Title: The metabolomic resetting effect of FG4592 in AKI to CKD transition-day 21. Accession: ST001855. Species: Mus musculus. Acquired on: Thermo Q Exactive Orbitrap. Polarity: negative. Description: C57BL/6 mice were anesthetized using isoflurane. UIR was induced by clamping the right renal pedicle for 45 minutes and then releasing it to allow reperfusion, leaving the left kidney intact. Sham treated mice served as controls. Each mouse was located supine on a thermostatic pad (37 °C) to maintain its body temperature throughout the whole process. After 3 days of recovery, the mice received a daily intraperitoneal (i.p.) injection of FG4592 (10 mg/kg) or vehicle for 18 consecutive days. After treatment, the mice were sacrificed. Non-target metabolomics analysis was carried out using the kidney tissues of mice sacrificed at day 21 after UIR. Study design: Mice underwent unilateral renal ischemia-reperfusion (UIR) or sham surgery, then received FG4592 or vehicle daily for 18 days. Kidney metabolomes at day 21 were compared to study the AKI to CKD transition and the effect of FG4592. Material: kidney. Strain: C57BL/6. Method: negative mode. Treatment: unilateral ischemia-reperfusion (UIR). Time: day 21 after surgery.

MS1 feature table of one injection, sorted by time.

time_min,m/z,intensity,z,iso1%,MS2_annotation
12.34,134.893,9.2e6,-,-,
12.34,149.993,7.8e6,-,-,
12.34,136.890,2.9e6,-,-,
12.34,136.998,7.3e5,-,-,
12.37,277.145,1.3e7,1,18,
12.37,164.071,1.5e6,-,-,
12.49,421.308,8.6e5,-,-,
12.49,239.129,7.3e5,1,18,C13H19O4-
12.54,221.121,1.1e6,-,-,
12.54,297.048,7.0e5,-,-,
12.59,135.893,9.2e5,-,-,
12.59,328.196,6.2e5,-,-,
12.61,134.893,8.4e6,-,-,
12.63,136.890,2.7e6,-,-,
12.63,436.284,2.2e6,1,22,
12.63,360.985,8.8e5,1,8,
12.65,486.244,7.8e5,1,27,
12.71,193.086,2.0e6,1,13,
12.76,630.389,1.2e6,1,30,
12.79,265.148,4.1e6,-,-,
12.79,297.153,1.6e6,1,16,
12.81,540.332,3.1e7,1,30,
12.81,619.290,5.0e6,1,32,C29H48O12P-
12.81,239.059,2.2e6,-,-,
12.81,566.347,1.1e6,1,35,
12.81,442.218,1.0e6,-,-,
12.81,223.028,7.8e5,-,-,
12.81,545.273,7.1e5,-,-,
12.84,480.311,1.2e6,1,28,
12.89,161.044,8.1e5,-,-,
12.89,595.290,6.8e5,1,31,LPI 18:2; C27H49O12P [M-H]-
12.92,149.993,8.6e6,-,-,
12.92,619.290,8.2e6,1,31,
12.92,329.249,5.8e6,1,24,
12.92,544.269,3.6e6,1,28,
12.92,128.034,2.4e6,-,-,C5H6NO3-
12.92,568.269,2.3e6,1,28,
12.92,164.071,2.1e6,1,11,Phenylalanine; C9H11NO2 [M-H]-
12.92,520.269,1.1e6,-,-,
12.92,643.290,9.3e5,1,33,
12.92,114.055,8.4e5,-,-,
12.92,148.043,7.1e5,-,-,
12.99,141.922,2.7e6,-,-,
12.99,136.998,8.4e5,1,7,
13.02,134.893,8.3e6,-,-,
13.02,135.893,9.9e5,-,-,
13.04,279.197,1.2e7,1,18,FA 17:3;O; C17H28O3 [M-H]-
13.04,149.993,9.1e6,-,-,
13.04,464.315,1.2e6,1,26,
13.04,344.136,7.7e5,-,-,
13.07,423.328,1.3e6,1,35,
13.10,311.169,7.9e6,1,18,
13.10,571.290,5.1e6,1,29,
13.10,507.273,3.0e6,1,28,
13.12,496.269,2.6e6,1,24,
13.12,135.030,1.1e6,-,-,C5H3N4O-
13.12,134.046,8.2e5,-,-,C5H4N5-
13.17,555.274,9.3e6,1,30,
13.17,522.285,1.3e6,-,-,C24H45NO9P-
13.17,309.175,1.3e6,-,-,
13.17,655.200,7.9e5,1,39,
13.17,207.138,7.7e5,1,17,
13.20,379.235,4.1e7,1,24,
13.20,333.229,1.4e7,1,19,
13.20,507.274,3.8e6,1,25,
13.20,531.274,2.3e6,1,31,
13.20,667.466,1.0e6,1,58,
13.20,369.206,8.8e5,1,23,
13.28,136.890,3.8e6,-,-,
13.28,395.244,2.3e6,-,-,
13.28,597.306,1.3e6,1,30,
13.28,462.300,1.3e6,1,26,
13.30,191.107,3.0e6,1,12,
13.30,148.043,6.6e5,-,-,
13.33,130.086,2.8e6,-,-,C6H12NO2-
13.33,522.285,2.3e6,1,28,
13.33,405.090,1.7e6,1,25,
13.33,359.085,8.7e5,1,20,
13.33,135.970,7.0e5,-,-,
13.36,132.899,1.4e6,-,-,
13.38,149.993,1.1e7,-,-,
13.38,566.347,7.4e6,1,28,
13.38,135.030,9.9e5,-,-,
13.38,531.318,7.7e5,-,-,
13.41,134.893,2.9e7,-,-,
13.41,325.185,1.5e7,1,19,
13.41,136.890,9.5e6,-,-,
13.41,141.922,3.8e6,-,-,
13.41,135.893,3.4e6,1,6,
13.41,437.108,2.7e6,1,31,
13.41,135.970,1.0e6,-,-,
13.41,515.086,6.8e5,1,32,
13.41,572.300,6.6e5,1,37,
13.43,429.196,1.0e7,1,29,
13.43,116.927,6.8e6,-,-,
13.43,420.251,6.6e6,1,23,
13.43,293.180,5.1e6,-,-,
13.43,115.919,4.4e6,-,-,
13.43,483.274,4.2e6,-,-,
13.43,374.245,2.8e6,1,27,
13.43,365.247,2.7e6,1,24,
13.43,144.922,1.1e6,-,-,
13.43,134.046,8.4e5,-,-,
13.43,100.932,7.5e5,-,-,
13.43,384.255,6.0e5,-,-,
13.46,375.276,1.7e7,1,22,
13.46,397.227,1.1e6,-,-,
13.46,136.998,1.1e6,-,-,
13.46,117.927,8.2e5,1,12,
13.46,255.233,6.8e5,1,19,
13.48,568.363,1.4e7,1,29,
13.48,421.228,7.1e6,-,-,
13.48,141.922,4.2e6,-,-,
13.48,509.289,3.4e6,1,25,
13.48,464.127,1.6e6,-,-,
13.48,360.255,9.1e5,-,-,
13.48,99.924,7.9e5,-,-,
13.48,497.075,6.5e5,1,34,
13.51,557.290,2.0e6,1,29,
13.51,114.055,1.0e6,-,-,
13.56,149.993,1.2e7,-,-,
13.56,459.203,1.1e7,1,28,
13.56,447.137,6.3e6,1,28,
13.56,653.303,3.6e6,1,34,
13.56,401.131,2.3e6,-,-,
13.56,281.213,1.9e6,1,16,
13.56,524.337,8.7e5,1,25,
13.58,485.283,5.2e6,-,-,
13.58,559.305,1.2e6,1,37,
13.61,599.321,2.9e6,1,31,LPI 18:0; C27H53O12P [M-H]-
13.61,355.265,1.6e6,1,26,
13.61,135.030,8.8e5,-,-,
13.69,339.200,9.4e6,1,19,
13.69,524.300,1.7e6,1,24,C24H47NO9P-
13.69,512.300,6.1e5,-,-,LPC 14:0; C22H46NO7P [M+HCOO]-
13.72,653.303,3.9e6,1,37,
13.72,686.332,6.1e5,-,-,
13.74,599.321,3.3e7,1,30,
13.74,507.104,6.6e5,1,34,
13.77,141.922,3.8e6,-,-,
13.77,449.133,8.4e5,-,-,
13.77,662.333,7.7e5,1,40,
13.77,148.042,6.5e5,-,-,
13.77,323.223,6.2e5,-,-,
13.79,135.030,9.5e5,-,-,C5H3N4O-
13.79,279.197,8.2e5,-,-,C17H27O3-
13.79,402.132,6.0e5,-,-,
13.82,134.893,1.1e7,-,-,
13.82,317.213,2.4e6,1,20,
13.82,116.070,1.5e6,-,-,
13.82,135.893,1.3e6,-,-,
13.82,450.264,6.4e5,-,-,
13.85,305.249,1.7e7,1,21,
13.85,459.203,2.7e6,1,27,
13.85,114.055,1.3e6,-,-,
13.85,359.296,1.2e6,1,27,
13.87,524.300,2.0e7,1,27,
13.87,130.086,2.8e6,1,9,
13.87,111.019,2.7e6,-,-,
13.87,271.228,9.3e5,1,16,
13.90,473.283,2.2e7,1,31,
13.90,149.993,1.5e7,-,-,
13.90,391.226,1.3e6,-,-,
13.90,121.998,7.3e5,-,-,
13.92,524.279,4.7e6,1,30,
13.94,480.310,1.4e6,1,27,
13.97,500.279,7.9e6,1,29,
13.97,109.003,3.3e6,1,6,
13.97,537.348,1.4e6,1,43,
14.00,491.342,3.2e7,1,38,
14.00,150.997,8.9e5,-,-,
14.00,433.264,7.5e5,-,-,
